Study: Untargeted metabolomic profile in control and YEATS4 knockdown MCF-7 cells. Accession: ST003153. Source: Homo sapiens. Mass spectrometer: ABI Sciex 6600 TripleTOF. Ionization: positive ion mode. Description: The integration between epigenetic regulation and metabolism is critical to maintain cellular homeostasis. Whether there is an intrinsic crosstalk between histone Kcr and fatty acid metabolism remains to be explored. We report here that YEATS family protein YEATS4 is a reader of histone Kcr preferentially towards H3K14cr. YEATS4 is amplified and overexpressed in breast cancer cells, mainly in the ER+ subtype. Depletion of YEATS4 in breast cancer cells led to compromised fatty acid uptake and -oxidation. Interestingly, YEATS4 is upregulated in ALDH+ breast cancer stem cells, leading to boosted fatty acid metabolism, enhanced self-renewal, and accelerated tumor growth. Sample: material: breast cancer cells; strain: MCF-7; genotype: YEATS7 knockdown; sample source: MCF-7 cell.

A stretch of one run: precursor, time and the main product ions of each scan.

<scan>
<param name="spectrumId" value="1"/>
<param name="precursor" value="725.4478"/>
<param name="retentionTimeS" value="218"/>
<mz_array>86.0975 96.9080 116.1181 149.1268 155.1082 171.9217 184.0774 189.2210 205.0871 260.1769 285.7788 336.1218 346.1749 352.1676 415.5101 430.4556 479.2210 482.9075 512.0115 647.4850 659.2784 725.4374</mz_array>
<intensity_array>14 14 14 14 14 14 100 14 14 14 14 14 14 14 14 14 27 14 14 27 55 74</intensity_array>
</scan>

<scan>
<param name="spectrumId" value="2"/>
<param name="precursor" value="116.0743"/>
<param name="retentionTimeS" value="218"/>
<mz_array>41.9868 43.0194 46.0234 48.0210 55.9188 56.0618 57.9377 58.0629 59.0382 59.9847 61.9234 65.0530 68.9290 69.0492 70.0666 71.0749 74.9338 78.0744 78.9922 81.0046 85.0782 88.9995</mz_array>
<intensity_array>29 29 29 29 29 29 29 29 29 29 29 29 29 29 67 29 100 29 29 29 29 29</intensity_array>
</scan>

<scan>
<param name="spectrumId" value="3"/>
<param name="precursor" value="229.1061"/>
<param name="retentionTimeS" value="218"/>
<mz_array>40.0135 50.0035 56.9683 74.9399 84.0894 97.9998 99.0111 100.9955 110.9861 115.0573 115.9696 118.0660 128.9958 138.0016 138.9592 142.0694 144.0799 146.0603 146.9210 170.0618 183.0966 229.1062</mz_array>
<intensity_array>3 3 3 6 3 3 3 6 3 6 3 3 3 3 6 6 3 6 6 6 100 12</intensity_array>
</scan>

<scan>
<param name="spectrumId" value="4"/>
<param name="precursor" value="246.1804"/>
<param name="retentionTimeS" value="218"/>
<mz_array>60.0816 85.0315</mz_array>
<intensity_array>3 100</intensity_array>
</scan>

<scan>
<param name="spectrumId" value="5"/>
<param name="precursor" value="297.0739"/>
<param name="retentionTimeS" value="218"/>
<mz_array>60.0827 85.0315 144.1086 187.1023</mz_array>
<intensity_array>2 100 4 2</intensity_array>
</scan>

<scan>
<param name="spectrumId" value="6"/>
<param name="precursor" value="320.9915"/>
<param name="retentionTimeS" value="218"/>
<mz_array>45.0532 57.0500 59.0598 81.9981 97.0865 113.0327 125.1116 129.0069 143.8236 154.0423 156.0249 162.1167 171.1283 188.9426 191.0444 200.2016 202.1931 202.9612 212.1445 213.0072 213.7750 230.9542</mz_array>
<intensity_array>50 50 50 100 50 50 50 50 50 50 50 50 50 100 50 50 50 100 43 50 43 50</intensity_array>
</scan>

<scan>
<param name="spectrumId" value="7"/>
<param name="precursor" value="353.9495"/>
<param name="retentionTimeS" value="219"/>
<mz_array>59.0652 135.0051 142.9065 152.0585 198.9845 225.0908 226.2456 229.2041 230.8005 231.1380 255.2674 265.0321 275.1293 281.1575 284.8457 285.9117 297.2016 297.8998 312.9172 313.9299 340.6924 340.9207</mz_array>
<intensity_array>50 50 50 100 100 50 50 43 43 50 50 50 50 50 50 50 50 50 50 50 50 100</intensity_array>
</scan>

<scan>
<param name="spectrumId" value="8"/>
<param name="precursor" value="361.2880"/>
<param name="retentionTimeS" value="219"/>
<mz_array>42.0305 56.9322 57.0351 59.0609 67.0552 70.0666 71.0725 79.0560 81.0717 91.0611 93.0757 95.0918 97.0671 107.0871 119.0914 133.1013 147.1204 198.9845 210.9855 228.9978 229.9963 237.9997</mz_array>
<intensity_array>33 33 67 67 33 33 33 33 67 33 67 33 100 33 33 67 67 67 67 67 67 100</intensity_array>
</scan>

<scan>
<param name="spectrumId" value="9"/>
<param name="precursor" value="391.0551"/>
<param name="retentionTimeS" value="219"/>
<mz_array>57.0702 71.0867 89.9447 128.1082 149.0289 167.0386 198.9845 208.0339 210.9916 216.9842 228.9914 233.2752 240.9945 247.9336 270.9864 271.2108 278.0017 293.0250 301.0200 303.2699 305.2997 350.0081</mz_array>
<intensity_array>4 19 4 4 100 7 4 4 4 4 7 4 7 4 4 4 4 7 4 4 4 7</intensity_array>
</scan>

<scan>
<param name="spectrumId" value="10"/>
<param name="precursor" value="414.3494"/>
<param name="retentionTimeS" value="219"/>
<mz_array>84.0817 101.1127 121.0332 129.1027 130.0915 147.1204 149.0289 169.1046 177.1143 185.0950 185.8912 186.1366 187.1119 204.1381 211.2183 235.0860 240.2555 251.9841 256.9452 259.1735 354.0159 414.3504</mz_array>
<intensity_array>100 20 20 80 80 80 40 20 20 20 20 20 20 80 40 20 20 20 20 20 40 100</intensity_array>
</scan>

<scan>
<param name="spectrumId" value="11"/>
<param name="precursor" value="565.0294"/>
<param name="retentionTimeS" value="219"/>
<mz_array>130.0899 147.1170 169.1101 191.2076 268.2426 301.6885 337.3543 354.9420 357.3236 358.8528 361.8488 366.9432 377.8862 384.9675 402.9640 414.3447 444.9946 463.0055 465.8797 474.9998 494.2860 535.2740</mz_array>
<intensity_array>9 9 17 9 9 9 9 7 7 7 7 7 9 26 9 9 9 9 9 100 9 9</intensity_array>
</scan>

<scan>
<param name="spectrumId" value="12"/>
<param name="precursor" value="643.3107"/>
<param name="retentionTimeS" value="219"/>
<mz_array>71.0796 149.0890 166.1515 217.7840 270.1172 283.0317 304.6812 389.4031 432.9373 444.9502 474.9875 484.5207 492.9653 493.8206 515.8823 519.7551 528.4935 535.2577 546.9709 553.0023 584.0119 643.3145</mz_array>
<intensity_array>33 33 33 33 33 100 33 33 33 33 67 33 33 33 33 33 33 33 33 33 33 100</intensity_array>
</scan>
